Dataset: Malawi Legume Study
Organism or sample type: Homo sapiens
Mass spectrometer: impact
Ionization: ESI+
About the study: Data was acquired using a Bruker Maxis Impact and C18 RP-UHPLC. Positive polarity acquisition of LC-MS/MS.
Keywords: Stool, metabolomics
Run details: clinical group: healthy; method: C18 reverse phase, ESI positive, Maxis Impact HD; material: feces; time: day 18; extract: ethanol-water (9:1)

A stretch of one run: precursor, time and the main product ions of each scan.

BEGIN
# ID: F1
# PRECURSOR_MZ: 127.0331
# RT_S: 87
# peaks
84.9593 = 999,
102.9705 = 687,
99.0442 = 369,
109.0288 = 299,
84.0440 = 216,
85.9611 = 153,
120.9816 = 153,
118.0362 = 146,
97.0107 = 115
END

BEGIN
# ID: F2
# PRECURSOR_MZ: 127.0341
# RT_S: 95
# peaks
127.0378 = 999,
84.9607 = 511,
102.9687 = 158,
81.0351 = 99,
110.0003 = 99,
111.9809 = 86,
100.0758 = 76,
86.9650 = 74,
114.0267 = 74,
111.0313 = 71,
120.9792 = 61,
108.0190 = 51
END

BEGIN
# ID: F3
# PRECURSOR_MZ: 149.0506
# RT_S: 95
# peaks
122.0210 = 999,
103.0939 = 926,
84.0503 = 779,
124.0337 = 755,
113.9633 = 682,
88.0165 = 585
END

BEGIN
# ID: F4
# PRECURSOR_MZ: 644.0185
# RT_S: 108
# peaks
644.0107 = 999,
640.9991 = 54,
500.2191 = 46,
484.9687 = 38,
552.9015 = 35,
620.0833 = 35,
300.0831 = 33,
639.0021 = 33,
530.0081 = 32,
248.9868 = 30,
583.0335 = 28,
306.9918 = 27,
467.8608 = 27,
529.2878 = 27,
414.8038 = 26,
533.8800 = 26,
566.0247 = 26,
481.5013 = 25
END

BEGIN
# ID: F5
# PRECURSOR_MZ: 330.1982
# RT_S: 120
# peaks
156.0749 = 999,
149.0621 = 889,
86.0993 = 483,
274.1580 = 449,
330.1951 = 339,
215.9173 = 288,
295.9314 = 262,
316.8980 = 254,
158.0990 = 245,
169.1322 = 237,
196.9856 = 237,
84.0435 = 229,
151.9800 = 220,
225.1308 = 220,
303.0966 = 220,
185.9674 = 212,
186.9709 = 212,
261.0437 = 212
END

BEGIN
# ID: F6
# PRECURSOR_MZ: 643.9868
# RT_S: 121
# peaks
385.3010 = 999,
385.0760 = 952,
436.3947 = 880,
431.6608 = 809,
521.4796 = 809,
379.8573 = 785,
514.0705 = 690,
600.3575 = 690,
564.0083 = 666,
533.9196 = 642,
527.4230 = 618,
409.8450 = 571,
413.0088 = 571,
443.8964 = 547,
583.5900 = 523,
354.9239 = 500,
424.9279 = 500,
466.9716 = 500
END

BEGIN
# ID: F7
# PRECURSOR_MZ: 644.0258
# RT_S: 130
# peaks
524.2828 = 999,
433.9901 = 969,
538.9141 = 969,
272.8761 = 787,
471.4583 = 787,
408.8550 = 757,
467.4830 = 757,
544.1678 = 757,
285.1153 = 727,
335.1236 = 727,
367.0732 = 727,
506.8310 = 727,
569.0154 = 727,
175.1213 = 697,
575.3729 = 697,
269.9395 = 666,
609.4967 = 666,
262.9664 = 636
END

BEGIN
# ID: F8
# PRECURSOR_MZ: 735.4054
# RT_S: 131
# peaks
735.3987 = 999,
169.0955 = 188,
274.1446 = 174,
372.1944 = 166,
371.1904 = 154,
256.1258 = 129,
199.1038 = 118,
238.1564 = 109,
266.1577 = 109,
365.2164 = 104,
294.1789 = 101,
470.2756 = 101,
160.0735 = 93,
267.1562 = 93,
352.8706 = 93,
540.9449 = 93,
359.2626 = 90,
216.1781 = 87
END

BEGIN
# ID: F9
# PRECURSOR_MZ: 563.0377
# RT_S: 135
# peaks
293.0129 = 999,
294.0143 = 175,
295.0164 = 162,
530.4859 = 96,
311.0229 = 80,
408.7240 = 79,
502.2119 = 60,
446.9515 = 59,
513.5106 = 57,
258.8743 = 53,
237.9684 = 49,
394.6534 = 49,
271.0330 = 45,
403.2077 = 45,
480.9081 = 45,
379.0429 = 43,
338.2046 = 42,
445.9500 = 42
END

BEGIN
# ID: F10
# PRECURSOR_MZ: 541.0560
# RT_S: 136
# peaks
271.0315 = 999,
156.0119 = 568,
272.0325 = 108,
273.0234 = 66,
272.0067 = 40,
502.9329 = 36
END

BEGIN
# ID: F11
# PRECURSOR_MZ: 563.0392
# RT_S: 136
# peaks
293.0122 = 999,
311.0224 = 266,
294.0198 = 173,
326.9896 = 164,
295.0078 = 161,
292.9769 = 98,
231.9916 = 95,
419.9850 = 76,
312.0245 = 73,
477.0695 = 73,
438.0777 = 71,
444.1327 = 71,
451.1213 = 71,
116.0398 = 68,
224.1705 = 68,
270.8230 = 68,
395.9595 = 68,
363.0148 = 66
END

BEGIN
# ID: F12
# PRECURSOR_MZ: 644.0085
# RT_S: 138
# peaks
644.0163 = 999,
116.0807 = 129,
576.7375 = 120,
168.0745 = 108,
385.9741 = 105,
593.8766 = 102,
283.0556 = 99,
370.4297 = 93,
489.8925 = 85,
492.6995 = 85,
393.0901 = 82,
592.5095 = 82,
596.3030 = 82,
366.0293 = 79,
623.0096 = 76,
186.0820 = 70,
159.0879 = 67,
226.1168 = 67
END

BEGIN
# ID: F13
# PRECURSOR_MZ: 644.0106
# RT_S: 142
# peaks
644.0087 = 999,
412.0205 = 120,
215.1324 = 110,
521.9557 = 98,
391.8798 = 92,
517.0610 = 89,
420.1669 = 86,
405.7378 = 83,
562.1171 = 83,
337.0807 = 80,
348.1561 = 80,
496.3813 = 80,
538.9724 = 80,
352.0597 = 77,
505.3394 = 77,
363.0458 = 74,
402.0169 = 74,
483.1684 = 74
END

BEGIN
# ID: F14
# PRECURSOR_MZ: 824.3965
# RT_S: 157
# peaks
366.1381 = 999,
204.0864 = 812,
138.0563 = 623,
545.2910 = 527,
512.1962 = 441,
670.3340 = 332,
168.0665 = 208,
186.0796 = 200,
126.0554 = 197,
367.1488 = 182,
751.3557 = 182,
546.3010 = 169,
670.8529 = 166,
199.1810 = 150,
743.3555 = 143,
199.1070 = 135,
819.6683 = 125,
407.2712 = 119
END

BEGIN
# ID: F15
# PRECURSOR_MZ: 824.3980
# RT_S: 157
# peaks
204.0860 = 999,
366.1396 = 857,
138.0543 = 525,
545.2919 = 312,
512.1947 = 302,
186.0780 = 284,
771.4545 = 213,
168.0604 = 177,
199.1059 = 165,
367.1509 = 155,
181.1001 = 150,
187.1452 = 140,
294.1779 = 134,
751.3636 = 132,
670.8363 = 127,
199.1771 = 124,
751.8808 = 122,
743.1611 = 119
END

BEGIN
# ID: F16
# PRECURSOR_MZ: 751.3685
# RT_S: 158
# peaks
138.0554 = 999,
366.1378 = 875,
204.0850 = 488,
367.1397 = 424,
545.2888 = 337,
186.0735 = 313,
168.0661 = 204,
670.3564 = 196,
312.1833 = 170,
181.0960 = 159,
426.2330 = 151,
313.1985 = 148,
227.1741 = 143,
546.2736 = 127,
199.1675 = 114,
538.3643 = 111,
399.4626 = 109,
589.3027 = 106
END

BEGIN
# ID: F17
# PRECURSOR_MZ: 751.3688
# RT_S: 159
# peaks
366.1427 = 999,
138.0554 = 845,
204.0850 = 819,
168.0667 = 496,
545.2939 = 373,
367.1395 = 346,
181.0961 = 236,
205.0910 = 179,
144.0650 = 157,
186.0796 = 137,
670.8324 = 133,
589.8211 = 127,
670.3300 = 123,
199.1126 = 103,
367.1086 = 98,
751.3646 = 98,
234.1108 = 96,
546.2921 = 86
END

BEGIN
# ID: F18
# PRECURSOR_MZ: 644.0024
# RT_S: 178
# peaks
644.0114 = 999,
380.3639 = 101,
517.0501 = 101,
286.8892 = 96,
554.8240 = 93,
640.2958 = 88,
116.0761 = 85,
437.9661 = 82,
622.0403 = 80,
394.4102 = 74,
534.8248 = 74,
578.9312 = 74,
328.9014 = 72,
377.0539 = 72,
389.8994 = 72,
183.0319 = 69,
288.0284 = 69,
359.2504 = 69
END

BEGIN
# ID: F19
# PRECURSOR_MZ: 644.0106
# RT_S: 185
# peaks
644.0125 = 999,
345.2012 = 120,
448.3574 = 100,
126.0554 = 91,
294.0601 = 88,
185.0388 = 85,
516.9084 = 85,
606.8047 = 85,
461.6738 = 82,
524.0665 = 82,
248.8660 = 79,
268.8671 = 79,
269.0275 = 79,
320.2291 = 79,
354.8639 = 79,
422.3732 = 79,
524.9137 = 79,
535.7538 = 79
END

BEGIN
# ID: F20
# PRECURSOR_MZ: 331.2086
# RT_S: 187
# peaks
331.2113 = 999,
149.0566 = 382,
329.1923 = 163,
147.1223 = 92,
329.1627 = 92,
105.0344 = 86,
291.0805 = 86,
254.9985 = 77,
150.9710 = 74,
88.0217 = 71,
194.9431 = 65,
232.9673 = 65,
277.0667 = 59,
302.8804 = 59,
292.8834 = 56,
246.9444 = 53,
289.0344 = 50,
294.1494 = 47
END

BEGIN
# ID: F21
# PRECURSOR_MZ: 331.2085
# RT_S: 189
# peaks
331.2102 = 999,
149.0614 = 182,
329.1940 = 72,
249.9340 = 65,
189.0891 = 35,
300.1643 = 31,
265.0403 = 29,
161.0591 = 28,
164.0762 = 27,
319.0565 = 27,
87.0282 = 26,
297.2104 = 25,
130.0674 = 24,
306.9827 = 24,
173.0142 = 22,
227.9573 = 22,
85.0290 = 20,
151.0676 = 20
END

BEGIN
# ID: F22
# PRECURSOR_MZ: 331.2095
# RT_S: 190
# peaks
331.2085 = 999,
149.0586 = 139,
329.1804 = 73,
263.0682 = 29,
313.6667 = 29,
150.0636 = 28,
204.9977 = 27,
200.0554 = 25,
308.7257 = 24,
318.2024 = 24,
151.0285 = 23,
323.6534 = 23,
192.9383 = 22,
313.1203 = 22,
175.0680 = 20,
232.0130 = 20,
149.0921 = 19,
205.0263 = 19
END

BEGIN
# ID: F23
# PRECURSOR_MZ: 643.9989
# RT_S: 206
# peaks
347.6737 = 999,
356.3843 = 808,
213.0362 = 680,
330.0413 = 659,
271.0793 = 638,
530.1229 = 638,
602.0247 = 638,
555.2502 = 616,
642.3827 = 616,
325.1031 = 595,
448.0370 = 595,
541.7546 = 595,
204.9387 = 574,
247.0817 = 574,
119.0861 = 553,
496.0500 = 553,
582.0160 = 553,
503.7593 = 531
END

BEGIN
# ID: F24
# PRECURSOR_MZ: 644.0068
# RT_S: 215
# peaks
644.0091 = 999,
186.0719 = 172,
572.1247 = 134,
565.1274 = 124,
641.3542 = 118,
215.0165 = 111,
365.8004 = 111,
478.8929 = 111,
581.1850 = 108,
134.9229 = 105,
587.5872 = 105,
230.9356 = 102,
603.8597 = 102,
581.1498 = 99,
351.3896 = 95,
221.9942 = 89,
234.8326 = 89,
268.0110 = 89
END

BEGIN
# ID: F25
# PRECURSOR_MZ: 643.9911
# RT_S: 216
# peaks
251.0126 = 999,
577.8069 = 738,
507.2820 = 615,
296.0884 = 492,
377.1625 = 492,
519.5508 = 477,
147.0514 = 461,
580.0432 = 461,
178.1334 = 430,
536.9579 = 430,
449.5260 = 415,
581.7573 = 415,
243.0279 = 400,
271.1140 = 400,
373.9348 = 400,
408.9118 = 400,
413.3106 = 400,
452.0712 = 400
END

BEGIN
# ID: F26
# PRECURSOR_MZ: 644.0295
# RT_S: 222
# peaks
588.5424 = 999,
520.2448 = 869,
455.1919 = 804,
572.3726 = 782,
622.0222 = 782,
254.0113 = 760,
333.0040 = 695,
268.0916 = 674,
548.8779 = 652,
351.6836 = 630,
566.9852 = 586,
260.9812 = 565,
385.0204 = 565,
480.8438 = 565,
526.9683 = 565,
544.4099 = 565,
555.6500 = 565,
593.1014 = 565
END

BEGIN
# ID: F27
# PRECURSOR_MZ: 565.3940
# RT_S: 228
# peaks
565.3950 = 999,
158.0919 = 121,
459.4931 = 107,
224.9965 = 105,
372.2009 = 105,
177.0975 = 89,
383.9068 = 87,
134.0868 = 84,
164.1038 = 84,
254.1330 = 84,
362.1059 = 84,
459.9444 = 84,
145.1043 = 79,
398.1300 = 79,
522.1168 = 79,
221.1382 = 76,
254.0757 = 76,
336.2382 = 76
END

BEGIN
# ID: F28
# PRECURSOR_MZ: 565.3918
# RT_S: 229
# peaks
565.3964 = 999,
471.0774 = 155,
409.0277 = 124,
510.9478 = 110,
519.1985 = 99,
89.0593 = 97,
432.1031 = 97,
125.0938 = 94,
295.0837 = 94,
273.1733 = 91,
450.2486 = 91,
539.0151 = 91,
331.0099 = 88,
372.8822 = 88,
461.3441 = 88,
466.2016 = 86,
203.0189 = 83,
335.0382 = 83
END

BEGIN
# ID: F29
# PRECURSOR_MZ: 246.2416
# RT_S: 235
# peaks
246.2404 = 999,
153.0346 = 110,
237.1024 = 97,
177.0505 = 94,
231.0974 = 85,
185.1230 = 76,
113.0600 = 73,
187.0036 = 73,
116.9862 = 67,
167.0013 = 67,
141.0743 = 64,
228.2307 = 64,
243.0496 = 64,
185.0409 = 58,
219.0211 = 58,
202.2163 = 55
END

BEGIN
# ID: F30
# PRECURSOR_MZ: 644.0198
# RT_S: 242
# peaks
644.0107 = 999,
98.0599 = 170,
620.3536 = 116,
426.8604 = 114,
553.1363 = 111,
328.8689 = 108,
640.9923 = 99,
125.0945 = 94,
435.1582 = 94,
340.4023 = 91,
625.0292 = 91,
195.1031 = 85,
565.1852 = 85,
627.0330 = 85,
436.9145 = 82,
535.4690 = 82,
536.4266 = 82,
371.8469 = 79
END

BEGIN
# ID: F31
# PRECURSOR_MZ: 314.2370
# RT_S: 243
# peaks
149.0600 = 999,
85.0293 = 205,
150.0654 = 143,
149.0306 = 128,
105.0360 = 118,
298.0648 = 113,
192.9091 = 105,
194.9873 = 97,
172.1691 = 87,
270.1510 = 79,
223.1210 = 77,
81.0357 = 74,
256.1251 = 74,
291.9738 = 72,
257.1305 = 67,
297.0798 = 61,
144.1022 = 59,
163.1133 = 59
END

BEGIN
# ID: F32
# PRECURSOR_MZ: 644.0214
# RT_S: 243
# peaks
644.0181 = 999,
341.1186 = 113,
505.0714 = 89,
197.0437 = 86,
222.9567 = 86,
546.8226 = 86,
482.4421 = 83,
110.0650 = 81,
187.1459 = 78,
483.2531 = 78,
558.9822 = 78,
99.9882 = 75,
177.0510 = 75,
311.1305 = 75,
367.1222 = 75,
379.3066 = 73,
350.1019 = 70,
378.0071 = 70
END

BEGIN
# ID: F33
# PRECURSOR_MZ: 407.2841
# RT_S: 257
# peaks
353.2469 = 999,
389.2681 = 718,
371.2574 = 408,
354.2523 = 308,
335.2373 = 204,
243.1344 = 197,
390.2711 = 190,
307.2446 = 160,
372.2597 = 140,
213.1646 = 99,
169.0995 = 80,
147.1173 = 66,
245.1519 = 61,
308.2449 = 61,
197.1319 = 51,
225.1640 = 46,
191.1063 = 46,
271.1676 = 44
END

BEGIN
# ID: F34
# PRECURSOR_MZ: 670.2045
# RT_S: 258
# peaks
133.0871 = 999,
177.1123 = 646,
89.0589 = 627,
124.0812 = 622,
102.0678 = 539,
221.1352 = 420,
80.0562 = 380,
146.0957 = 372,
243.1487 = 334,
144.0744 = 186,
190.1224 = 183,
257.8184 = 172,
263.1410 = 151,
562.1402 = 151,
600.6990 = 143,
131.0682 = 129,
188.0998 = 129,
397.2378 = 127
END

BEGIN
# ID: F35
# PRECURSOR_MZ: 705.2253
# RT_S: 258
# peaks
177.1131 = 999,
89.0602 = 903,
133.0866 = 767,
644.0108 = 377,
146.0939 = 336,
102.0676 = 305,
221.1360 = 304,
124.0806 = 297,
155.1003 = 250,
188.1056 = 240,
87.0443 = 213,
199.1263 = 205,
243.1526 = 201,
117.0906 = 153,
232.1321 = 150,
168.1053 = 144,
190.1174 = 124,
276.1613 = 123
END

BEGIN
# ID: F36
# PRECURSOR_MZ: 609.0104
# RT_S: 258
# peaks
177.1123 = 999,
89.0601 = 957,
133.0857 = 786,
124.0816 = 550,
144.0773 = 456,
210.1185 = 453,
232.1276 = 441,
166.0907 = 418,
606.0065 = 378,
221.1402 = 351,
146.0910 = 301,
605.6810 = 297,
254.1441 = 280,
168.1068 = 278,
235.7950 = 261,
606.1735 = 261,
102.0695 = 257,
188.1042 = 245
END

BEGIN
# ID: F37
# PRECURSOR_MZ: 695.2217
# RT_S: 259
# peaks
133.0850 = 999,
177.1133 = 579,
89.0616 = 360,
102.0696 = 276,
87.0456 = 264,
221.1371 = 258,
166.0913 = 202,
691.4163 = 150,
243.1475 = 120,
199.1270 = 112,
111.0726 = 106,
155.1015 = 104,
186.1124 = 96,
131.0674 = 90,
206.1382 = 90,
232.1293 = 90,
124.0842 = 88,
266.1610 = 84
END

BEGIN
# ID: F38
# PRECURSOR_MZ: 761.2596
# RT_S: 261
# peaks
133.0870 = 999,
89.0606 = 860,
177.1129 = 650,
759.2823 = 439,
584.2620 = 399,
168.1060 = 361,
221.1421 = 318,
131.0683 = 257,
87.0455 = 234,
166.0910 = 234,
199.1244 = 234,
146.0933 = 228,
124.0802 = 225,
297.1203 = 219,
254.1432 = 214,
188.1047 = 191,
243.1466 = 191,
80.0557 = 188
END

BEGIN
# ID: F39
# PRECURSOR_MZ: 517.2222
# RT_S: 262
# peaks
142.9387 = 999,
177.1146 = 269,
517.2146 = 202,
448.1195 = 176,
89.0590 = 166,
243.1314 = 163,
515.3990 = 131,
191.7771 = 128,
196.0841 = 128,
274.1275 = 128,
133.0863 = 122,
291.1375 = 122,
120.0896 = 118,
329.2005 = 115,
102.0691 = 109,
111.0824 = 109,
251.9730 = 109,
160.9421 = 106
END

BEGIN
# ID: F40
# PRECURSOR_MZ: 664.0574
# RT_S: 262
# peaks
133.0873 = 999,
89.0615 = 959,
177.1116 = 606,
124.0815 = 500,
144.0791 = 377,
146.0949 = 365,
188.1040 = 290,
221.1383 = 277,
87.0440 = 257,
102.0687 = 244,
178.1142 = 189,
155.1016 = 186,
166.0921 = 183,
210.1159 = 183,
243.1461 = 171,
80.0558 = 166,
331.1860 = 158,
232.1355 = 146
END

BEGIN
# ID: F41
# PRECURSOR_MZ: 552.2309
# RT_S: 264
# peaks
529.2142 = 999,
413.2378 = 647,
511.2038 = 301,
414.2428 = 236,
395.2187 = 235,
89.0581 = 220,
133.0838 = 210,
512.2094 = 173,
493.1976 = 154,
530.2101 = 117,
177.1087 = 114,
431.2325 = 93,
102.0663 = 92,
144.0795 = 89,
221.1158 = 86,
215.1814 = 78,
349.0600 = 75,
494.1876 = 74
END

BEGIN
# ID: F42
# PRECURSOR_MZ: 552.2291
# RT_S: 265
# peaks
529.2138 = 999,
530.2149 = 348,
511.2050 = 310,
413.2370 = 253,
493.1936 = 208,
395.2237 = 174,
124.0807 = 116,
133.0860 = 109,
431.2405 = 109,
414.2381 = 93,
89.0600 = 92,
531.2146 = 92,
512.2160 = 71,
210.1165 = 67,
415.2498 = 63,
277.1003 = 60,
529.1063 = 53,
254.1431 = 48
END

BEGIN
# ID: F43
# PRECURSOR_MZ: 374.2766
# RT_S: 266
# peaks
355.2632 = 999,
357.2711 = 271,
356.2663 = 210,
159.1185 = 164,
337.2512 = 146,
374.2771 = 128,
107.0854 = 114,
109.1008 = 112,
161.1311 = 112,
147.1150 = 110,
195.1413 = 105,
133.0987 = 100,
135.1239 = 98,
207.1381 = 94,
355.2230 = 89,
372.2365 = 89,
213.1172 = 87,
173.1295 = 82
END

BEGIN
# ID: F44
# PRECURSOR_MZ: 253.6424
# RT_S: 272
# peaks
242.1366 = 999,
224.1252 = 678,
233.1307 = 602,
176.0751 = 284,
169.0772 = 226,
209.1286 = 192,
215.1215 = 188,
183.0845 = 154,
201.1169 = 150,
172.1256 = 147,
186.1334 = 130,
226.1197 = 127,
147.1156 = 113,
223.0591 = 113,
149.0498 = 110,
186.0887 = 106,
251.1313 = 106,
146.1069 = 103
END

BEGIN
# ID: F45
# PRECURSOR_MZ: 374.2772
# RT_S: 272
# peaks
355.2634 = 999,
356.2668 = 268,
374.2772 = 91,
239.1796 = 84,
245.1534 = 75,
213.1634 = 63,
254.2027 = 61,
159.1170 = 54,
337.2527 = 54,
199.1483 = 53,
145.1013 = 46,
227.1799 = 45,
185.1318 = 42,
273.1859 = 37,
357.2705 = 33
END

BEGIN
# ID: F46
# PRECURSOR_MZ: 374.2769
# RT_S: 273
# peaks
355.2632 = 999,
356.2663 = 267,
239.1793 = 92,
374.2774 = 90,
213.1631 = 69,
245.1533 = 69,
254.2029 = 56,
337.2524 = 53,
145.1015 = 53,
199.1485 = 51,
159.1167 = 50,
227.1795 = 41,
185.1328 = 34,
273.1850 = 34
END

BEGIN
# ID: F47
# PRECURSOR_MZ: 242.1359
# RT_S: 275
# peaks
242.1348 = 999,
233.1277 = 835,
224.1265 = 774,
169.0730 = 279,
170.0806 = 228,
206.1127 = 125,
183.0862 = 110,
105.0721 = 108,
185.9740 = 97,
225.0438 = 87,
160.0934 = 85,
174.0718 = 85,
150.0607 = 82,
194.1016 = 82,
197.1055 = 82,
187.0873 = 77,
146.0750 = 72,
158.0773 = 72
END

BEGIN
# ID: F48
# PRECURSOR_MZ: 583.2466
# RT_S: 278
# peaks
583.2552 = 999,
297.1163 = 213,
133.0855 = 151,
190.0883 = 130,
199.0198 = 126,
465.2541 = 126,
124.0767 = 120,
84.9546 = 111,
182.0843 = 111,
300.1398 = 111,
581.3772 = 111,
411.7007 = 105,
491.0929 = 105,
528.4848 = 105,
89.0594 = 102,
308.0103 = 102,
240.1255 = 99,
539.2057 = 96
END

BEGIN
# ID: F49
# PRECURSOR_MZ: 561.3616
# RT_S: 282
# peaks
561.3597 = 999,
383.3268 = 125,
511.7074 = 121,
453.0360 = 95,
115.0466 = 90,
325.6816 = 86,
386.0359 = 83,
464.4251 = 72,
147.1178 = 70,
501.7068 = 70,
530.1224 = 70,
91.0753 = 67,
367.3507 = 67,
433.9872 = 67,
559.2682 = 67,
201.0163 = 65,
243.2003 = 65,
244.1276 = 65
END

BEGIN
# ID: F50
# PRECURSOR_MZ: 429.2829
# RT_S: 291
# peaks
429.2832 = 999,
413.3101 = 267,
133.1022 = 102,
145.1006 = 100,
412.2958 = 92,
414.3147 = 92,
181.0095 = 82,
194.0397 = 75,
399.0964 = 72,
196.0188 = 70,
291.8795 = 70,
291.9287 = 70,
313.1498 = 70,
171.0031 = 67,
417.9588 = 67,
142.9907 = 65,
159.1215 = 65,
331.2263 = 65
END

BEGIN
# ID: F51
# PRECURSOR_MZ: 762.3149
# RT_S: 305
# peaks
299.1385 = 999,
475.1717 = 785,
300.1398 = 217,
476.1769 = 208,
241.1325 = 112,
477.1763 = 88,
242.1355 = 70,
506.5007 = 61,
254.1521 = 56,
281.1300 = 46,
738.9839 = 46,
611.8023 = 45,
347.1237 = 41,
272.1455 = 40,
621.0470 = 40,
239.1103 = 39,
646.6173 = 38,
205.8107 = 36
END

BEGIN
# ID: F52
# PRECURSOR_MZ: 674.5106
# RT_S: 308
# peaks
674.5128 = 999,
117.0902 = 777,
594.2213 = 714,
175.1265 = 602,
436.4928 = 587,
113.0017 = 555,
299.1459 = 507,
161.1035 = 491,
593.0001 = 476,
656.2826 = 476,
591.6926 = 460,
630.0913 = 460,
497.8035 = 444,
407.3041 = 428,
465.9037 = 428,
255.1470 = 412,
409.0374 = 412,
568.0011 = 412
END

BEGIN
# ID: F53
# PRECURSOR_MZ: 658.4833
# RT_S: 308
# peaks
117.0905 = 999,
175.1327 = 501,
233.1768 = 277,
309.2310 = 128,
616.3663 = 119,
185.1566 = 105,
229.1939 = 99,
562.9724 = 99,
291.2156 = 96,
299.0182 = 93,
366.1176 = 93,
373.1717 = 93,
596.5704 = 93,
299.1376 = 87,
606.0269 = 87,
652.0342 = 87,
135.0976 = 84,
650.4932 = 84
END

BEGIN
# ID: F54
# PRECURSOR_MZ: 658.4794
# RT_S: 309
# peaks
175.1311 = 999,
117.0912 = 957,
233.1753 = 450,
115.0759 = 152,
349.2532 = 137,
291.2180 = 119,
618.6497 = 104,
499.0396 = 98,
628.0318 = 98,
177.1424 = 95,
195.9583 = 95,
245.2370 = 95,
624.5226 = 95,
585.6288 = 89,
221.1144 = 86,
621.0952 = 86,
231.9578 = 83,
250.9468 = 83
END

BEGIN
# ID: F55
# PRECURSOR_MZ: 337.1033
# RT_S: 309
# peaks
337.1036 = 999,
240.7480 = 35,
257.1766 = 34,
227.0528 = 32,
289.1277 = 31,
275.9770 = 28,
167.0321 = 26,
327.1704 = 26,
328.9277 = 26,
312.9119 = 25,
103.9802 = 24,
178.1294 = 24,
333.0580 = 24,
314.0286 = 23,
281.9565 = 21,
335.2232 = 21,
136.0076 = 20,
198.0013 = 20
END

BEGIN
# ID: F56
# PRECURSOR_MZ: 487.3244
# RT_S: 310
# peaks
487.3245 = 999,
465.2321 = 138,
429.2058 = 113,
119.0879 = 102,
411.1911 = 102,
86.0942 = 97,
398.8013 = 94,
162.1013 = 91,
245.0107 = 83,
361.2212 = 80,
462.9362 = 80,
463.0065 = 80,
346.1910 = 77,
434.8964 = 75,
407.1862 = 72,
207.1084 = 69,
315.1332 = 66,
269.1129 = 64
END

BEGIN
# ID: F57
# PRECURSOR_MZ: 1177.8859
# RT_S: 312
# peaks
357.2789 = 999,
785.5934 = 333,
358.2819 = 270,
786.5970 = 170,
375.2898 = 100,
787.5991 = 49,
359.2858 = 39,
339.2683 = 33
END

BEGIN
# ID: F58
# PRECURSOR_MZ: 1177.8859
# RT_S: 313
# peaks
357.2788 = 999,
785.5944 = 385,
358.2822 = 298,
786.5938 = 213,
375.2898 = 102,
339.2711 = 62,
787.5926 = 41,
359.2857 = 37,
376.2890 = 37,
195.1400 = 31
END

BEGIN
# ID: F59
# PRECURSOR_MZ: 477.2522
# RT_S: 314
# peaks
449.2574 = 999,
431.2438 = 273,
450.2635 = 237,
467.2657 = 211,
413.2389 = 165,
451.2625 = 116,
414.2382 = 103,
395.2245 = 89,
357.2803 = 76,
467.2172 = 68,
474.2440 = 68,
333.0931 = 64,
363.0312 = 64,
217.0559 = 62,
468.2614 = 62,
405.1664 = 58,
465.7004 = 58,
415.2911 = 54
END

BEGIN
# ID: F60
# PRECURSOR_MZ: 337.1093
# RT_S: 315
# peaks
328.6619 = 999,
297.8524 = 978,
315.2000 = 666,
287.9676 = 624,
298.9766 = 624,
118.0018 = 562,
277.0125 = 562,
321.2458 = 562,
335.2184 = 541,
95.0859 = 500,
225.1031 = 500,
141.0050 = 479,
158.9628 = 479,
260.9371 = 479,
93.0658 = 458,
181.0656 = 437,
210.1164 = 437,
244.1572 = 437
END

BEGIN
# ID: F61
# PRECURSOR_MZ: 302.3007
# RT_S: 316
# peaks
113.0602 = 999,
210.0258 = 691,
284.2992 = 691,
190.9645 = 634,
296.9034 = 595,
147.1201 = 576,
300.1702 = 576,
262.9649 = 557,
268.0012 = 557,
242.2865 = 538,
231.0544 = 519,
276.9917 = 500,
291.1157 = 480,
121.0775 = 461,
284.1568 = 461,
189.0110 = 442,
240.2274 = 423,
228.9080 = 384
END

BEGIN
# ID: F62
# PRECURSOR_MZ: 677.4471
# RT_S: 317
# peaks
677.4437 = 999,
374.7743 = 134,
675.0816 = 117,
510.7162 = 108,
639.1076 = 105,
622.2218 = 99,
350.9426 = 93,
579.3152 = 93,
618.0099 = 88,
117.0932 = 85,
552.7233 = 85,
267.1348 = 79,
445.1398 = 76,
564.9794 = 76,
655.8821 = 73,
86.0911 = 70,
614.0398 = 70,
660.3730 = 70
END

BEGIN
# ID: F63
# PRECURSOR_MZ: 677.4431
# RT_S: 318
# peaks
677.4457 = 999,
653.3633 = 125,
385.1951 = 119,
251.2439 = 110,
387.1611 = 107,
493.3078 = 93,
670.5089 = 93,
477.7198 = 90,
294.0003 = 87,
548.2968 = 87,
312.1828 = 84,
359.6765 = 81,
215.1754 = 78,
493.9617 = 78,
166.9590 = 75,
434.0354 = 75,
509.7350 = 75,
643.0747 = 75
END

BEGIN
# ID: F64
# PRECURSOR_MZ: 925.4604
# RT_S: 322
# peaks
532.3074 = 999,
313.2743 = 912,
925.4623 = 629,
533.3032 = 335,
514.2920 = 280,
922.0111 = 220,
906.4466 = 212,
140.0675 = 210,
152.0690 = 201,
515.2911 = 201,
314.2752 = 191,
562.3186 = 177,
778.3934 = 169,
580.3298 = 147,
220.0338 = 136,
276.0693 = 128,
534.2991 = 106,
760.7277 = 106
END

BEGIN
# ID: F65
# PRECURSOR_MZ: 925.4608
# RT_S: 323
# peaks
313.2738 = 999,
532.3054 = 868,
925.4656 = 439,
533.3094 = 303,
220.0369 = 276,
562.3127 = 214,
294.0804 = 167,
314.2818 = 163,
514.2906 = 152,
922.0037 = 152,
743.3764 = 94,
350.1453 = 81,
454.2985 = 71,
292.9161 = 66,
778.4302 = 64,
907.4605 = 62,
923.0181 = 62,
188.0914 = 60
END

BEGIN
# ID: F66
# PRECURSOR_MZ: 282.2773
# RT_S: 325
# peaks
282.2760 = 999,
252.2722 = 129,
123.0814 = 99,
221.1026 = 89,
111.0820 = 82,
119.0911 = 79,
211.2001 = 79,
264.2684 = 79,
157.0150 = 73,
184.2106 = 69,
241.0369 = 66,
190.9636 = 56,
258.9828 = 56,
107.0864 = 53,
154.0913 = 53
END

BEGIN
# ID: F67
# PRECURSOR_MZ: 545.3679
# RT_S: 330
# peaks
545.3635 = 999,
180.0075 = 139,
437.3654 = 139,
509.0486 = 118,
174.9742 = 115,
89.0605 = 66,
313.2429 = 63,
421.0089 = 63,
425.2343 = 63,
474.6711 = 63,
494.9963 = 63,
535.8486 = 63,
471.9335 = 60,
501.9258 = 60,
182.9937 = 57,
301.0709 = 57,
382.9508 = 57,
389.2544 = 57
END

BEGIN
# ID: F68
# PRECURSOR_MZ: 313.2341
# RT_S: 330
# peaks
313.2366 = 999,
149.0591 = 790,
253.0894 = 129,
121.0639 = 103,
105.0348 = 90,
148.9959 = 90,
274.0818 = 84,
113.0867 = 81,
187.0763 = 77,
301.7383 = 77,
227.0095 = 74,
295.2283 = 74,
268.9990 = 71,
295.1965 = 68,
225.9833 = 58,
257.0731 = 58,
168.9879 = 55
END

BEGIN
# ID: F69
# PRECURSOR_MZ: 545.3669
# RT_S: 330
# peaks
545.3691 = 999,
543.3199 = 99,
256.1501 = 85,
543.3637 = 85,
520.7811 = 81,
508.5227 = 79,
475.2124 = 75,
369.2306 = 67,
484.8144 = 67,
299.0880 = 65,
365.7744 = 63,
245.0003 = 59,
85.0113 = 57,
176.0365 = 57,
207.9984 = 53,
224.8893 = 53,
171.0454 = 51,
198.9593 = 51
END

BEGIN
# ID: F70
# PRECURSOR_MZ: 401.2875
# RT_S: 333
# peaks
401.2891 = 999,
399.3109 = 101,
133.0597 = 68,
99.9906 = 60,
308.0031 = 49,
197.0161 = 48,
232.9295 = 46,
177.0929 = 42,
220.9299 = 41,
386.9652 = 41,
376.9728 = 37,
377.0057 = 37,
183.0729 = 36,
367.0099 = 36,
179.0143 = 35,
209.1097 = 34,
355.1402 = 34,
368.0257 = 34
END

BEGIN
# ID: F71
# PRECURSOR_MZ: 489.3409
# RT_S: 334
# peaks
489.3410 = 999,
384.9507 = 149,
487.3270 = 139,
430.1862 = 118,
119.0868 = 111,
449.1409 = 111,
190.0310 = 101,
380.9925 = 101,
406.0469 = 101,
280.0153 = 97,
420.2019 = 97,
337.2122 = 94,
487.5026 = 94,
87.0459 = 90,
362.4287 = 90,
425.1938 = 87,
222.9882 = 83,
243.1772 = 83
END

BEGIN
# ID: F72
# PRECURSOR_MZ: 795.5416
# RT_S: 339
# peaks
795.5481 = 999,
184.0731 = 107,
197.0192 = 60,
774.6315 = 57,
277.0432 = 53,
590.0425 = 53,
576.7924 = 50,
792.5775 = 48,
164.0759 = 47,
287.1354 = 47,
390.0508 = 47,
421.2146 = 47,
232.1284 = 45,
730.9305 = 45,
194.8824 = 43,
154.9309 = 40,
229.0252 = 40,
291.8735 = 40
END

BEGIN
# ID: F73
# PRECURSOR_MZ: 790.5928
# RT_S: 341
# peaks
790.5947 = 999,
183.0295 = 300,
575.7260 = 291,
468.0095 = 263,
787.6237 = 254,
183.0012 = 245,
143.0294 = 236,
372.0114 = 236,
758.7347 = 236,
115.0769 = 227,
516.2265 = 227,
101.0983 = 218,
788.4174 = 218,
159.1399 = 209,
537.0255 = 209,
354.8700 = 200,
748.1884 = 200,
251.1993 = 191
END

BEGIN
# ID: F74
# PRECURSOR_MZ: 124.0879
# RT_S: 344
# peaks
124.0862 = 999,
115.9457 = 67,
120.9781 = 53
END
